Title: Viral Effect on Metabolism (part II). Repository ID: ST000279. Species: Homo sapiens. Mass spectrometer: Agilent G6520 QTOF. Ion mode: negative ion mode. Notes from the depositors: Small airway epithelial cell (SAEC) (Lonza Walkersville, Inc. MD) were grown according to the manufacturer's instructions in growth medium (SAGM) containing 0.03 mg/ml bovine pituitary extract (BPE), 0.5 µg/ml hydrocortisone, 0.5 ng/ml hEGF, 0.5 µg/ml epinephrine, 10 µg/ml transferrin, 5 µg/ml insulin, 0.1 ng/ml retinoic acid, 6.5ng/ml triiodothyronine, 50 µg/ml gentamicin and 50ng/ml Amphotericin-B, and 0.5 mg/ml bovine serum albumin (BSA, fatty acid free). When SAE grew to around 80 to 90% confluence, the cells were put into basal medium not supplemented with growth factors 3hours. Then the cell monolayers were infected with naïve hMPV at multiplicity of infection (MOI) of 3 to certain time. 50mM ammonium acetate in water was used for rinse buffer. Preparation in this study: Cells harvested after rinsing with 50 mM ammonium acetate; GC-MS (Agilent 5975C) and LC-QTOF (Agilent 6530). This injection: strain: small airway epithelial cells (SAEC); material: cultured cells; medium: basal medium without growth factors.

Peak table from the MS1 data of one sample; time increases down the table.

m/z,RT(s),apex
459.310,1830,1.0e3
145.033,1830,8.2e2
591.336,1830,7.8e2
365.261,1831,1.1e3
248.050,1832,1.4e3
307.013,1832,1.2e3
706.993,1833,9.6e2
194.905,1834,1.2e3
255.025,1834,1.1e3
473.287,1834,9.7e2
325.187,1834,7.8e2
234.923,1835,1.2e3
402.996,1835,7.8e2
261.130,1836,8.6e2
194.057,1836,7.5e2
195.035,1837,8.7e2
138.019,1837,7.5e2
339.198,1838,8.4e2
344.990,1839,1.2e3
326.023,1839,7.7e2
271.020,1840,1.1e3
192.904,1840,7.6e2
183.008,1841,9.4e2
205.158,1841,7.8e2
449.284,1842,1.0e3
351.098,1842,9.0e2
156.953,1843,1.0e3
116.927,1843,8.1e2
318.149,1844,1.0e3
132.996,1845,1.4e3
194.984,1845,9.5e2
112.985,1845,8.7e2
194.905,1847,1.6e3
297.149,1847,9.1e2
459.305,1848,9.7e2
211.062,1848,9.6e2
419.240,1848,8.1e2
119.136,1849,1.0e3
271.015,1849,9.2e2
234.924,1850,1.1e3
210.928,1851,1.7e3
292.893,1852,1.7e3
480.969,1852,1.3e3
156.947,1852,1.1e3
220.065,1853,1.2e3
196.995,1853,1.1e3
449.288,1853,8.0e2
205.054,1854,1.6e3
448.261,1854,1.0e3
609.353,1854,8.2e2
391.239,1854,7.5e2
341.026,1855,9.8e2
114.927,1855,8.0e2
444.969,1856,1.6e3
351.094,1856,1.4e3
293.179,1856,8.5e2
194.984,1856,8.0e2
350.112,1858,7.9e2
307.011,1859,1.4e3
310.901,1859,1.1e3
119.137,1859,1.0e3
234.047,1860,1.1e3
192.070,1860,1.0e3
580.961,1860,7.6e2
117.000,1862,1.1e3
191.021,1862,1.1e3
344.994,1863,1.1e3
391.242,1863,8.2e2
204.912,1863,7.8e2
297.152,1865,1.1e3
195.035,1865,9.9e2
341.027,1866,1.2e3
432.263,1866,1.2e3
116.073,1866,9.2e2
434.290,1866,7.8e2
194.938,1867,1.7e3
448.270,1867,8.3e2
365.258,1868,9.5e2
339.200,1868,8.0e2
390.249,1869,1.0e3
156.950,1869,9.2e2
315.252,1869,7.7e2
419.242,1870,8.5e2
210.928,1871,1.6e3
288.911,1871,1.4e3
261.122,1871,8.5e2
125.007,1872,1.0e3
234.925,1874,9.6e2
196.994,1874,8.1e2
156.946,1875,9.9e2
341.030,1876,1.0e3
194.984,1876,9.7e2
291.104,1876,9.2e2
194.056,1876,7.6e2
211.064,1877,1.2e3
119.135,1878,9.7e2
473.278,1878,8.7e2
334.143,1879,1.0e3
129.091,1880,1.1e3
174.956,1881,1.6e3
